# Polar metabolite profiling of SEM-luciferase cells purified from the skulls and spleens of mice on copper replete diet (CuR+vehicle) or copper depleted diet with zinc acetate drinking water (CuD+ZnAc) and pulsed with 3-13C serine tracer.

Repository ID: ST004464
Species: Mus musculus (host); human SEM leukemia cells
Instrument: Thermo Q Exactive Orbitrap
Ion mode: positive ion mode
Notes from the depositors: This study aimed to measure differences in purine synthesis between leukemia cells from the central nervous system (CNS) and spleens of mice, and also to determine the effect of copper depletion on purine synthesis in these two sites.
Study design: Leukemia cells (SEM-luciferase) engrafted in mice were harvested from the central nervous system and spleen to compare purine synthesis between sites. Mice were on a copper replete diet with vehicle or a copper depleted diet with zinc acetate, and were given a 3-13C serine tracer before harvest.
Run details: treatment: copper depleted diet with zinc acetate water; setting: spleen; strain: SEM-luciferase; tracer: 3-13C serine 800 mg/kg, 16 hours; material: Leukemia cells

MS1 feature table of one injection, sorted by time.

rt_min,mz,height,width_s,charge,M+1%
4.83,112.050,4.3e5,16,-,-
4.83,814.431,3.3e5,49,-,-
4.83,163.071,1.9e5,17,-,-
4.83,72.080,1.6e5,93,-,-
4.83,133.079,1.5e5,82,-,-
4.83,163.132,1.3e5,15,-,-
4.83,839.886,1.3e5,8,-,-
4.85,129.104,4.5e5,25,-,-
4.85,310.099,1.8e5,22,-,-
4.85,262.084,1.6e5,5,-,-
4.85,275.080,1.5e5,21,-,-
4.85,733.523,1.3e5,17,-,-
4.87,200.175,3.4e5,16,-,-
4.87,130.086,3.1e5,31,-,-
4.87,527.401,1.6e5,7,-,-
4.87,256.169,1.6e5,62,-,-
4.87,190.070,1.2e5,26,-,-
4.88,300.190,3.0e5,57,-,-
4.88,275.062,2.2e5,17,-,-
4.88,186.148,1.6e5,20,-,-
4.88,483.379,1.5e5,14,-,-
4.88,184.132,1.2e5,11,-,-
4.88,98.096,1.0e5,9,-,-
4.90,119.083,1.0e6,10,-,-
4.90,73.076,6.1e5,9,-,-
4.90,131.081,4.1e5,44,-,-
4.90,98.071,3.4e5,8,-,-
4.90,309.053,3.2e5,10,-,-
4.90,163.097,3.0e5,20,-,-
4.90,127.086,2.7e5,13,-,-
4.90,154.097,2.1e5,10,-,-
4.90,261.123,2.0e5,56,-,-
4.90,147.076,1.8e5,59,-,-
4.90,708.480,1.8e5,60,-,-
4.90,85.076,1.6e5,9,-,-
4.90,728.525,1.5e5,10,-,-
4.90,807.541,1.4e5,8,-,-
4.92,192.137,2.8e5,59,-,-
4.92,366.281,1.8e5,46,-,-
4.92,155.106,1.5e5,50,-,-
4.92,129.065,1.5e5,10,-,-
4.92,215.128,1.3e5,14,-,-
4.92,229.150,1.2e5,16,-,-
4.92,750.510,1.2e5,9,-,-
4.92,172.106,1.0e5,13,-,-
4.92,152.047,9.8e4,25,-,-
4.94,104.052,1.1e6,22,-,-
4.94,156.065,1.9e5,50,-,-
4.94,127.072,1.7e5,16,-,-
4.94,198.103,1.6e5,20,-,-
4.94,283.069,1.4e5,13,-,-
4.96,109.063,6.9e5,23,-,-
4.96,118.065,5.3e5,23,-,-
4.96,151.057,1.6e5,16,-,-
4.96,147.063,1.6e5,9,-,-
4.96,297.123,1.4e5,55,-,-
4.96,107.065,1.4e5,10,-,-
4.96,324.276,1.2e5,11,-,-
4.98,159.091,5.6e5,22,-,-
4.98,140.044,2.8e5,20,-,-
4.98,118.052,2.6e5,14,-,-
4.98,170.059,2.4e5,18,-,-
4.98,166.107,1.5e5,17,-,-
4.98,705.552,1.3e5,17,-,-
4.98,155.074,1.3e5,8,-,-
4.98,131.085,1.1e5,33,-,-
4.98,748.585,9.8e4,15,-,-
5.00,157.071,1.6e5,17,-,-
5.00,228.119,1.1e5,17,-,-
5.02,146.059,9.4e5,23,-,-
5.02,158.067,7.1e5,22,-,-
5.02,155.068,6.3e5,22,-,-
5.02,144.080,5.3e5,24,-,-
5.02,121.084,1.4e5,31,-,-
5.02,410.919,1.3e5,8,-,-
5.02,299.150,1.3e5,22,-,-
5.02,261.061,1.3e5,20,-,-
5.02,709.459,1.2e5,14,-,-
5.02,304.288,1.0e5,21,-,-
5.02,200.127,1.0e5,15,-,-
5.02,476.277,9.7e4,17,-,-
5.04,132.080,2.8e5,15,-,-
5.04,86.060,1.6e5,37,-,-
5.04,473.980,1.1e5,13,-,-
5.04,156.101,1.0e5,18,-,-
5.04,282.123,9.4e4,15,-,-
5.06,204.104,1.5e5,18,-,-
5.06,736.542,1.3e5,15,-,-
5.06,751.378,8.9e4,15,-,-
5.08,97.076,1.0e6,8,-,-
5.08,151.097,3.2e5,9,-,-
5.08,165.113,2.5e5,15,-,-
5.08,166.053,2.5e5,16,-,-
5.08,115.086,1.9e5,9,-,-
5.08,137.070,1.9e5,16,-,-
5.08,139.086,1.7e5,13,-,-
5.08,202.107,1.6e5,14,-,-
5.08,249.102,1.3e5,10,-,-
5.08,198.086,1.0e5,8,-,-
5.08,204.111,1.0e5,13,-,-
5.08,217.102,9.2e4,12,-,-
5.09,814.597,1.3e5,18,-,-
5.09,381.152,1.0e5,24,-,-
5.11,138.054,4.0e5,31,-,-
5.11,180.101,1.4e5,50,-,-
5.11,350.141,1.4e5,35,-,-
5.11,362.141,1.2e5,21,-,-
5.11,278.077,9.5e4,10,-,-
5.13,221.110,8.0e5,7,-,-
5.13,204.085,5.3e5,75,-,-
5.13,170.117,1.8e5,40,-,-
5.13,911.982,1.3e5,7,-,-
5.13,244.148,1.1e5,18,-,-
5.13,213.096,1.0e5,7,-,-
5.15,516.004,7.9e5,33,1,21
5.15,305.145,1.0e5,20,-,-
5.17,157.169,5.3e5,33,-,-
5.17,242.207,1.1e5,13,-,-
5.17,378.151,1.1e5,16,-,-
5.17,527.401,1.0e5,16,-,-
5.17,753.487,9.2e4,7,-,-
5.19,228.228,1.3e5,73,-,-
5.19,846.413,1.2e5,30,-,-
5.19,139.050,1.1e5,24,-,-
5.21,306.087,3.1e5,14,-,-
5.21,120.060,1.6e5,23,-,-
5.21,163.132,1.3e5,13,-,-
5.21,548.979,1.2e5,39,-,-
5.21,356.263,1.1e5,36,-,-
5.21,244.073,1.1e5,22,-,-
5.21,556.408,1.1e5,17,-,-
5.21,135.101,1.1e5,16,-,-
5.21,420.296,9.7e4,54,-,-
5.21,384.291,9.2e4,9,-,-
5.21,355.323,9.0e4,12,-,-
5.23,121.068,1.1e6,44,1,8
5.23,72.044,4.8e5,47,-,-
5.23,90.055,4.2e5,41,-,-
5.23,160.060,8.9e4,10,-,-
5.25,84.044,6.6e5,46,-,-
5.25,138.076,4.2e5,35,-,-
5.25,223.097,2.8e5,21,-,-
5.25,112.086,2.1e5,9,-,-
5.25,140.081,1.3e5,9,-,-
5.25,575.971,1.3e5,17,-,-
5.25,188.127,1.3e5,32,-,-
5.25,238.195,1.0e5,24,-,-
5.25,724.493,9.7e4,7,-,-
5.25,116.143,8.7e4,8,-,-
5.27,275.066,1.3e5,35,-,-
5.27,162.112,9.3e4,9,-,-
5.31,244.087,2.2e5,18,-,-
5.33,547.976,4.7e5,39,-,-
5.33,74.060,3.6e5,58,-,-
5.33,120.069,1.8e5,23,-,-
5.33,130.163,1.6e5,9,-,-
5.33,206.125,1.0e5,17,-,-
5.33,172.060,1.0e5,14,-,-
5.33,242.207,8.2e4,9,-,-
5.34,200.183,1.5e5,69,-,-
5.34,792.574,1.4e5,20,-,-
5.34,408.091,1.2e5,25,-,-
5.34,121.062,1.1e5,30,-,-
5.34,160.096,8.3e4,9,-,-
5.36,143.081,8.5e5,31,-,-
5.36,119.081,5.4e5,30,-,-
5.36,528.369,1.7e5,20,-,-
5.36,782.480,1.1e5,16,-,-
5.36,199.143,1.0e5,14,-,-
5.36,273.025,8.7e4,10,-,-
5.38,224.110,1.8e5,29,-,-
5.38,214.069,1.5e5,39,-,-
5.38,134.081,1.2e5,20,-,-
5.38,144.174,1.0e5,8,-,-
5.40,141.065,5.5e5,23,-,-
5.40,159.076,3.5e5,21,-,-
5.40,750.375,2.1e5,29,1,43
5.40,130.163,1.3e5,6,-,-
5.40,198.123,1.2e5,22,-,-
5.40,174.075,1.1e5,31,-,-
5.40,98.096,8.6e4,10,-,-
5.42,396.373,1.4e5,57,-,-
5.42,196.096,1.0e5,43,-,-
5.42,378.950,9.0e4,7,-,-
5.42,269.203,8.7e4,13,-,-
5.44,120.069,1.5e5,17,-,-
5.44,131.156,9.1e4,12,-,-
5.46,102.058,1.8e5,24,-,-
5.46,102.058,1.5e5,24,-,-
5.50,210.059,2.6e5,24,-,-
5.50,158.117,1.9e5,39,-,-
5.50,152.047,1.1e5,9,-,-
5.50,103.052,1.1e5,21,-,-
5.50,135.080,9.1e4,32,-,-
5.52,148.096,1.1e6,23,-,-
5.52,104.070,7.5e5,24,-,-
5.52,441.921,1.0e5,50,-,-
5.52,146.081,9.4e4,40,-,-
5.54,211.178,1.4e5,45,-,-
5.54,290.231,1.2e5,55,-,-
